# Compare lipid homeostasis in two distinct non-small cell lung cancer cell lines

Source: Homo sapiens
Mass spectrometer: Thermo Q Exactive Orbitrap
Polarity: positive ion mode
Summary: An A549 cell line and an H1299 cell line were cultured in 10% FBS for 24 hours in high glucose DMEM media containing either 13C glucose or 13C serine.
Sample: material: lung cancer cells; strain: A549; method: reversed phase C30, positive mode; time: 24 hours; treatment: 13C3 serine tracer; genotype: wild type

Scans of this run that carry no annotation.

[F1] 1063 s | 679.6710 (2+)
- HIGH, >50%: 100.1120; 381.3832; 397.4164; 661.6609
- MID, 10-50%: 117.1387; 364.3564; 380.3882
- LOW, <10%: 133.1738; 135.5173; 177.4776; 286.9538; 379.3661; 383.3978; 395.3992; 489.5503; 505.2863; 636.7754; 643.6068

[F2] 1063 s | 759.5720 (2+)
- HIGH, >50%: 184.0732
- MID, 10-50%: 59.0606; 74.0964; 185.0767
- LOW, <10%: 86.0964; 105.0696; 124.9999; 131.0854; 384.3256; 385.3288; 386.3416; 387.3433; 401.3503; 402.3554; 413.3610; 414.3721; 415.3766

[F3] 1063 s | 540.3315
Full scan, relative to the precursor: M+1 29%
- HIGH, >50%: 102.9453; 103.1014; 266.2739; 368.7237; 390.7166

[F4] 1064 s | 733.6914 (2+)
- HIGH, >50%: 184.0732
- MID, 10-50%: 105.0698; 185.0771; 384.3254; 385.3289; 386.3364; 387.3438; 388.3479; 402.3544
- LOW, <10%: 86.0964; 106.0732; 117.0697; 131.0855; 389.3499; 401.3526; 403.3589; 404.3684; 666.5968

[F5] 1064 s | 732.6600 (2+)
- HIGH, >50%: 184.0732
- MID, 10-50%: 105.0697; 384.3253; 385.3286; 386.3370; 387.3443; 388.3476; 401.3522
- LOW, <10%: 86.0962; 106.0731; 117.0697; 131.0856; 355.2993; 402.3557; 403.3631; 404.3705; 405.3735; 669.6208

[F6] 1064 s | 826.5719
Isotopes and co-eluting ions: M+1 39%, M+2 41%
- HIGH, >50%: 184.0731
- LOW, <10%: 86.0962; 124.9998; 187.0469; 338.0320; 468.6737

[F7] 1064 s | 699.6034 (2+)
- HIGH, >50%: 105.0697; 384.3254; 400.3569
- MID, 10-50%: 117.0696; 122.0960; 131.0854; 355.2971; 401.3517; 417.3882
- LOW, <10%: 81.0697; 83.0855; 145.1009; 187.1478; 367.2990; 382.3081; 386.3396; 398.3427; 399.3347

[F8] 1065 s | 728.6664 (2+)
- HIGH, >50%: 384.3253
- MID, 10-50%: 105.0698; 117.0697; 131.0856; 355.2985; 386.3414; 401.3516
- LOW, <10%: 83.0858; 100.1122; 122.0963; 145.1014; 159.1169; 367.2985; 382.3850; 403.3631; 545.5107; 647.6348; 665.5998

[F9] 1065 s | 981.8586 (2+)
- HIGH, >50%: 384.3261; 401.3506
- MID, 10-50%: 105.0697; 117.0694; 131.0854; 355.2988; 382.3087; 399.3358; 663.5789; 665.5935
- LOW, <10%: 95.0856; 114.7757; 120.7414; 185.1312; 203.0418; 203.8958; 213.5018; 505.1977

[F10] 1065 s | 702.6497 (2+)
- HIGH, >50%: 384.3256; 385.3289
- MID, 10-50%: 105.0698; 117.0697; 131.0854; 355.2987; 356.3024; 358.3098; 401.3520; 402.3552; 666.6031
- LOW, <10%: 106.0731; 122.0964; 132.0887; 145.1011; 159.1166; 368.3006; 375.3380

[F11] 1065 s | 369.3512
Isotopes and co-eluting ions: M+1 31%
- HIGH, >50%: 95.0854; 109.1011; 135.1167; 147.1167; 161.1323; 369.3481
- MID, 10-50%: 81.0697; 83.0856; 97.1011; 107.0855; 121.1009; 123.1168; 149.1320; 175.1480; 198.1852; 215.1796; 243.2106; 324.3259

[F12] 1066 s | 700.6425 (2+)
- HIGH, >50%: 105.0697; 384.3252; 400.3586; 401.3594
- MID, 10-50%: 106.0733; 117.0696; 122.0964; 131.0855; 355.3000; 385.3293; 386.3403; 402.3530; 418.3854
- LOW, <10%: 145.1009; 169.1003; 356.3007; 382.3091; 707.4652

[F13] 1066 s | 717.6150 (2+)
- HIGH, >50%: 105.0698; 384.3254; 386.3408; 387.3445
- MID, 10-50%: 106.0729; 117.0697; 122.0966; 131.0855; 184.0733; 355.2983; 372.3239; 382.3069; 385.3295; 401.3515; 402.3548; 404.3727; 417.3469; 576.5074

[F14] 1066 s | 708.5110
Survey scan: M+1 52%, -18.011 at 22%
- HIGH, >50%: 184.0730; 495.2653; 551.3289
- MID, 10-50%: 185.0765; 439.2025; 607.3889
- LOW, <10%: 55.9021; 57.0701; 60.0812; 86.0963; 252.9007; 383.1388; 408.6877; 663.4539

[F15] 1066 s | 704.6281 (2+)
- HIGH, >50%: 105.0698; 184.0731; 385.3290; 386.3315
- MID, 10-50%: 106.0730; 117.0698; 131.0856; 132.0892; 356.3024; 358.3104; 359.3141; 360.3164; 384.3257; 387.3368; 402.3532; 403.3602; 404.3635; 704.6383

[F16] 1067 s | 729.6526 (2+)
- HIGH, >50%: 105.0697; 384.3251; 412.3567
- MID, 10-50%: 117.0698; 131.0852; 145.1011; 355.2982; 385.3295; 386.3409; 401.3526; 402.3542; 429.3840; 693.6281
- LOW, <10%: 106.0728; 122.0960; 201.1634; 367.2953; 387.3451

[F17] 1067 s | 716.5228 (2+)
- HIGH, >50%: 105.0697; 384.3257; 386.3410
- MID, 10-50%: 401.3521; 403.3680; 575.5029
- LOW, <10%: 67.0542; 81.0696; 83.0852; 95.0854; 109.1010; 117.0697; 122.0961; 131.0856; 145.1010; 355.2984; 358.3095; 667.6130

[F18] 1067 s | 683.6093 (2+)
- HIGH, >50%: 382.3860; 384.3252; 647.6346
- MID, 10-50%: 100.1119; 101.1152; 105.0697; 117.0696; 117.1384; 131.0856; 355.2986; 365.3610; 381.3834; 383.3894; 401.3519
- LOW, <10%: 122.0961; 145.1006; 366.3615; 386.3412

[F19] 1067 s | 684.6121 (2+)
- HIGH, >50%: 105.0697; 118.0498; 384.3250; 385.3290
- MID, 10-50%: 100.1117; 106.0731; 117.0699; 131.0853; 145.1011; 356.3012; 381.3839; 382.3870; 383.3892; 384.3929; 386.3404; 401.3513; 402.3526; 648.6390

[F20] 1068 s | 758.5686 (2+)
- HIGH, >50%: 184.0732
- MID, 10-50%: 74.0963; 105.0697; 384.3253; 386.3406; 414.3730
- LOW, <10%: 86.0963; 117.0695; 122.0965; 124.9998; 131.0853; 401.3516; 403.3662; 412.3559; 429.3828; 431.4007; 695.6419

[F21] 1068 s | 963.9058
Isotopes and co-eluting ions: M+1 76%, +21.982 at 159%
- HIGH, >50%: 381.3831; 645.6274
- MID, 10-50%: 100.1118; 364.3569
- LOW, <10%: 68.1004; 80.0993; 83.0855; 88.9587; 91.9908; 117.1386; 144.0789; 184.8813; 381.4311; 598.5374; 645.5234

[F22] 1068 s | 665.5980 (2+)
- HIGH, >50%: 100.1119; 381.3833; 383.3988; 647.6439
- MID, 10-50%: 117.1385; 364.3564; 366.3720
- LOW, <10%: 83.0855

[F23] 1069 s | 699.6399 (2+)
- HIGH, >50%: 105.0698; 384.3253; 400.3573
- MID, 10-50%: 117.0697; 122.0960; 131.0858; 355.2988; 382.3101; 399.3364; 401.3508; 417.3832
- LOW, <10%: 81.0698; 143.0850; 145.1011; 171.1161; 187.1479; 386.3399; 519.3948

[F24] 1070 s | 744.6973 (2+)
- HIGH, >50%: 105.0697; 384.3254; 386.3409
- MID, 10-50%: 60.0809; 117.0697; 131.0850; 355.3001; 400.3578; 401.3513; 403.3668
- LOW, <10%: 59.0605; 95.0857; 122.0961; 145.1009; 367.2977; 399.3370; 417.3835; 667.6165

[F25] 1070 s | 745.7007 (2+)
- HIGH, >50%: 105.0697; 384.3259; 385.3292; 386.3403; 387.3446; 401.3550
- MID, 10-50%: 60.0808; 106.0733; 117.0696; 122.0963; 131.0853; 355.2984; 400.3537; 402.3579; 403.3676; 404.3693; 668.6106
- LOW, <10%: 665.5918

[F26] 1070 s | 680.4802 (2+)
- HIGH, >50%: 495.2654; 551.3280
- MID, 10-50%: 439.2029; 607.3900
- LOW, <10%: 57.0700; 100.1120; 117.1383; 381.3831; 382.3871; 383.1394; 397.4129; 398.4175; 662.6556; 663.4501

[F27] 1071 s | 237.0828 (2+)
- HIGH, >50%: 116.9678
- MID, 10-50%: 134.9783; 195.0358
- LOW, <10%: 152.9886; 237.0822

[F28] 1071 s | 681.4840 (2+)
- HIGH, >50%: 381.3833
- MID, 10-50%: 100.1119; 364.3566; 645.6284
- LOW, <10%: 83.0855; 117.1383; 440.2074; 495.2655; 496.2681; 552.3328; 608.3934

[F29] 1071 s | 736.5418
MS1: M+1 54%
- HIGH, >50%: 74.0963

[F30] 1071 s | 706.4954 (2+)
- HIGH, >50%: 495.2650; 551.3276
- MID, 10-50%: 184.0732; 439.2022; 607.3905
- LOW, <10%: 57.0700; 327.0775; 383.1405; 663.4514

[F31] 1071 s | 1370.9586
- HIGH, >50%: 495.2652; 551.3276; 607.3903
- MID, 10-50%: 439.2030; 663.4528
- LOW, <10%: 383.1387

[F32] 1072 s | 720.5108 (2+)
- HIGH, >50%: 58.0653
- MID, 10-50%: 184.0732
- LOW, <10%: 86.0965; 495.2653; 551.3289

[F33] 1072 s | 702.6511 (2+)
- HIGH, >50%: 384.3256; 385.3287
- MID, 10-50%: 105.0698; 117.0698; 131.0854; 355.2992; 356.3022; 358.3101; 401.3522; 402.3554
- LOW, <10%: 106.0732; 122.0963; 132.0883; 145.1012; 159.1166; 368.3032; 375.3373; 666.5997

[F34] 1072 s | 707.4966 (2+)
- HIGH, >50%: 495.2657; 496.2687; 552.3297
- MID, 10-50%: 184.0732; 439.2037; 440.2067; 551.3276; 607.3914; 608.3918; 664.4521
- LOW, <10%: 57.0700; 91.9978; 168.9793; 174.4153; 382.6974; 383.1417; 505.2418; 565.2534

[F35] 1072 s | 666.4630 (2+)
- HIGH, >50%: 100.1119; 381.3835; 382.3866; 383.3990; 384.4021; 648.6472
- MID, 10-50%: 101.1152; 117.1384; 364.3568; 365.3594; 366.3722; 367.3763; 441.2093; 442.2118; 497.2717; 498.2748; 553.3342; 554.3373

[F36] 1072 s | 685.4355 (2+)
- HIGH, >50%: 105.0698; 384.3256; 386.3411
- MID, 10-50%: 131.0856; 401.3518; 403.3676
- LOW, <10%: 117.0696; 122.0963; 145.1010; 159.1169; 173.1328; 355.2979; 367.3004; 667.6102; 685.4333

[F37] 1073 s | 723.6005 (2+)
- HIGH, >50%: 495.2652; 723.5991
- MID, 10-50%: 60.0809; 383.1397; 439.2025; 496.2691; 551.3276; 552.3322; 607.3900; 608.3943
- LOW, <10%: 57.0701; 58.0653; 59.0606; 60.0557; 61.0843; 440.2061; 663.4518; 664.4562

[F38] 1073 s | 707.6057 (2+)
- HIGH, >50%: 495.2654; 496.2683; 552.3315; 707.6052
- MID, 10-50%: 184.0737; 383.1399; 439.2034; 440.2068; 551.3269; 607.3878; 608.3931
- LOW, <10%: 57.0700; 91.9978; 181.4913; 384.1428; 505.2094; 505.9790; 664.4570

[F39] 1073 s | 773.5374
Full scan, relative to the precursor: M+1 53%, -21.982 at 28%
- HIGH, >50%: 111.0916

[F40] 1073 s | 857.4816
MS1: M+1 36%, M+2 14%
- HIGH, >50%: 116.9679; 195.0358
- LOW, <10%: 134.9783; 152.9885; 184.0729

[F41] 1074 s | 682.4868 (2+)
- HIGH, >50%: 100.1120; 381.3835; 382.3866; 646.6318
- MID, 10-50%: 117.1386; 364.3569; 365.3602; 496.2683; 497.2727; 553.3345; 609.3974
- LOW, <10%: 101.1153; 440.2061; 441.2091; 495.2642; 552.3326; 608.3934; 645.6276

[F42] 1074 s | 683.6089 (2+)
- HIGH, >50%: 382.3863; 384.3252; 647.6339
- MID, 10-50%: 100.1119; 101.1151; 105.0697; 117.0698; 131.0855; 355.2986; 365.3598; 381.3824; 383.3893; 401.3517
- LOW, <10%: 145.1012; 366.3633; 497.2702; 498.2741; 554.3358

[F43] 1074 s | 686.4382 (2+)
- HIGH, >50%: 105.0698; 386.3409; 387.3443
- MID, 10-50%: 106.0731; 117.0697; 131.0853; 384.3255; 385.3289; 401.3514; 402.3554; 403.3677; 404.3700
- LOW, <10%: 122.0963; 145.1014; 355.2992; 356.3003; 668.6121; 686.4389

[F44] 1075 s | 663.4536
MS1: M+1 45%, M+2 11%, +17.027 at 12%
- HIGH, >50%: 439.2027; 495.2653
- MID, 10-50%: 383.1404; 551.3276
- LOW, <10%: 57.0700; 327.0782; 607.3904

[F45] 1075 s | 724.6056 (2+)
- HIGH, >50%: 496.2684; 552.3317; 724.6035
- MID, 10-50%: 60.0809; 439.2030; 440.2055; 495.2653; 497.2737; 551.3290; 553.3319; 608.3953
- LOW, <10%: 57.0700; 61.0842; 383.1418; 384.1456; 441.2106; 607.3912; 609.4008

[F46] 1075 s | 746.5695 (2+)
- HIGH, >50%: 384.3252; 401.3518
- MID, 10-50%: 105.0697; 117.0697; 131.0854; 184.0731; 355.2991; 665.5971
- LOW, <10%: 122.0963; 143.0852; 145.1009; 173.1321; 187.1484; 201.1631; 215.1786; 367.2985

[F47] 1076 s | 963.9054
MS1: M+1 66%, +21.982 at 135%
- HIGH, >50%: 381.3829; 645.6275
- MID, 10-50%: 100.1119; 364.3570
- LOW, <10%: 102.0099; 117.1384; 121.0923; 169.9343; 214.8905; 399.2810; 808.4855

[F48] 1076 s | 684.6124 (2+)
- HIGH, >50%: 105.0699; 384.3252; 385.3286
- MID, 10-50%: 100.1120; 117.0700; 131.0853; 355.2992; 356.3008; 382.3883; 383.3910; 384.3914; 386.3416; 401.3510; 402.3544; 648.6382
- LOW, <10%: 95.0853; 144.1234; 483.1551

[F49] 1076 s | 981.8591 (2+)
- HIGH, >50%: 382.3108; 384.3253; 399.3354
- MID, 10-50%: 105.0699; 117.0698; 131.0851; 201.1625; 272.4932; 355.2991; 401.3529; 441.1788; 663.5776; 882.1821
- LOW, <10%: 196.3359; 215.2822; 248.0144; 300.9062; 587.4197

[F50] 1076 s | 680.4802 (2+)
- HIGH, >50%: 495.2650; 551.3276
- MID, 10-50%: 439.2024; 607.3904
- LOW, <10%: 57.0701; 383.1412; 663.4523

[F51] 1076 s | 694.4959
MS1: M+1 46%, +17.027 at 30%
- HIGH, >50%: 495.2651; 551.3274
- MID, 10-50%: 439.2021; 607.3900
- LOW, <10%: 57.0700; 100.1118; 383.1412; 663.4518; 676.6780

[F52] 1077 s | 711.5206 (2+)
- HIGH, >50%: 497.2724; 498.2749; 553.3337; 554.3376; 610.4005
- MID, 10-50%: 100.1121; 381.3843; 382.3856; 383.3986; 384.4039; 440.2065; 441.2081; 442.2096; 496.2682; 552.3281; 609.3998; 648.6425; 666.4608

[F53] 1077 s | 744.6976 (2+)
- HIGH, >50%: 105.0697; 384.3253; 386.3410
- MID, 10-50%: 60.0810; 355.2997; 400.3589; 401.3515; 403.3675; 667.6116
- LOW, <10%: 59.0605; 60.0557; 117.0697; 122.0963; 131.0853; 145.1012; 382.3113; 399.3344; 414.3716

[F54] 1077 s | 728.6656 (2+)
- HIGH, >50%: 384.3250
- MID, 10-50%: 105.0698; 117.0696; 131.0854; 355.2980; 386.3395; 401.3511
- LOW, <10%: 76.0253; 122.0961; 145.1015; 212.9534; 367.2990; 382.3853; 383.3905; 384.3730; 399.3392; 403.3702; 665.5886

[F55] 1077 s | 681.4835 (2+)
- HIGH, >50%: 381.3831; 645.6279
- MID, 10-50%: 100.1119; 364.3567
- LOW, <10%: 117.1384; 439.2022; 440.2061; 495.2653; 496.2694; 552.3308; 608.3936

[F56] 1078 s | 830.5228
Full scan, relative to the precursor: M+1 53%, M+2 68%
- HIGH, >50%: 184.0732
- LOW, <10%: 60.0809; 86.0962; 124.9993

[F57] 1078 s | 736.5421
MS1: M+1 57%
- HIGH, >50%: 74.0963
- LOW, <10%: 495.2647

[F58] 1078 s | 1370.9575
- HIGH, >50%: 495.2659; 551.3279; 607.3895
- MID, 10-50%: 439.2023; 663.4525
- LOW, <10%: 383.1404; 427.2556; 537.6702; 730.3183; 1365.0315

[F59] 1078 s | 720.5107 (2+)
- HIGH, >50%: 58.0653
- MID, 10-50%: 184.0731
- LOW, <10%: 75.4863; 86.0960; 91.9981; 117.1256; 121.1564; 124.5727; 198.4696; 318.4778; 495.2635; 498.6851

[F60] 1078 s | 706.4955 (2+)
- HIGH, >50%: 495.2655; 551.3276
- MID, 10-50%: 184.0728; 383.1373; 439.2017; 607.3912
- LOW, <10%: 57.0699; 80.8730; 102.0395; 112.5470; 118.9020; 136.0471; 211.9982; 239.4466; 453.7534; 663.4496

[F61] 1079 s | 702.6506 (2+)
- HIGH, >50%: 384.3252; 385.3287
- MID, 10-50%: 105.0698; 117.0698; 131.0854; 355.2988; 356.3027; 358.3097; 401.3520; 402.3554; 666.6025
- LOW, <10%: 106.0730; 122.0962; 132.0891; 145.1008; 173.1320; 368.3014; 375.3379

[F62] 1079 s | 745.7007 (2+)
- HIGH, >50%: 105.0697; 384.3254; 385.3282; 386.3413; 387.3445; 401.3526
- MID, 10-50%: 60.0809; 106.0732; 117.0699; 122.0962; 131.0855; 355.3002; 356.3039; 400.3557; 402.3548; 403.3667; 404.3697; 668.6151

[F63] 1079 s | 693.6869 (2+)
- HIGH, >50%: 100.1119; 381.3833; 411.4308; 675.6750
- MID, 10-50%: 117.1383; 364.3551; 383.3995; 394.4061; 409.4152
- LOW, <10%: 59.0492; 68.1313; 126.2506; 147.8763; 184.0733; 271.8359; 366.3720; 392.3881; 502.9994

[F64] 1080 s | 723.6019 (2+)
- HIGH, >50%: 495.2646; 723.5990
- MID, 10-50%: 60.0809; 439.2030; 496.2688; 551.3300
- LOW, <10%: 57.0700; 91.9974; 110.7040; 115.2366; 248.1850; 383.1408; 406.7518; 415.5291; 440.2063; 552.3328; 607.3904; 608.3930

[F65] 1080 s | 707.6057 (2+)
- HIGH, >50%: 707.6039
- MID, 10-50%: 184.0734; 495.2632; 496.2686; 552.3311
- LOW, <10%: 95.1999; 100.1122; 101.0300; 106.8591; 215.2649; 272.4564; 426.2625; 439.2009; 440.2065; 490.4526; 551.3295; 607.3858; 697.6458

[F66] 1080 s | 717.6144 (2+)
- HIGH, >50%: 105.0697; 384.3260; 385.3286; 386.3416; 387.3446
- MID, 10-50%: 117.0697; 122.0964; 131.0849; 355.2990; 372.3259; 382.3087; 399.3365; 400.3225; 401.3525; 402.3542; 403.3670; 404.3694; 417.3475

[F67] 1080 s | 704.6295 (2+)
- HIGH, >50%: 105.0696; 385.3278; 386.3317; 704.6332
- MID, 10-50%: 106.0731; 117.0698; 122.0962; 131.0856; 132.0884; 356.3005; 358.3082; 359.3128; 360.3161; 384.3257; 387.3360; 402.3568; 403.3564; 404.3636

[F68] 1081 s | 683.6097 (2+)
- HIGH, >50%: 100.1120; 382.3865; 383.3899; 384.3257; 647.6348
- MID, 10-50%: 101.1156; 105.0697; 117.0697; 117.1385; 131.0854; 355.2994; 365.3603; 366.3641; 381.3827; 386.3420; 401.3519
- LOW, <10%: 145.1011; 364.3560

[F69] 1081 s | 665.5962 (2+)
- HIGH, >50%: 100.1119; 381.3832; 383.3988; 647.6440
- MID, 10-50%: 117.1385; 364.3563; 366.3724
- LOW, <10%: 55.0544; 83.0854; 440.2054; 441.2100; 496.2723; 497.2715; 553.3327

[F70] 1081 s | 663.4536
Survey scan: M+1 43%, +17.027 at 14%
- HIGH, >50%: 439.2026; 495.2655
- MID, 10-50%: 383.1403; 551.3278
- LOW, <10%: 57.0701; 100.1121; 327.0769; 381.3831; 607.3912

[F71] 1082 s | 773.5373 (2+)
- HIGH, >50%: 111.0915
- MID, 10-50%: 184.0732
- LOW, <10%: 72.0808; 89.1074; 91.9912; 105.0701; 229.5838; 385.3281; 387.3413

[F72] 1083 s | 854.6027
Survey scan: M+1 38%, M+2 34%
- HIGH, >50%: 184.0733
- LOW, <10%: 86.0963; 125.0000

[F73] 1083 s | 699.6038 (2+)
- HIGH, >50%: 105.0698; 384.3253; 400.3590
- MID, 10-50%: 117.0701; 122.0960; 131.0854; 355.2997; 382.3094; 399.3352; 401.3512
- LOW, <10%: 91.9918; 143.0851; 145.1007; 173.1322; 203.8378; 417.3417; 518.4407; 538.8601

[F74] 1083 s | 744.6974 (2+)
- HIGH, >50%: 105.0697; 384.3255; 386.3411
- MID, 10-50%: 60.0810; 117.0697; 122.0963; 131.0855; 355.3010; 400.3594; 401.3520; 403.3665; 414.3717
- LOW, <10%: 60.0557; 145.1010; 382.3106; 399.3363; 431.3959; 667.6133
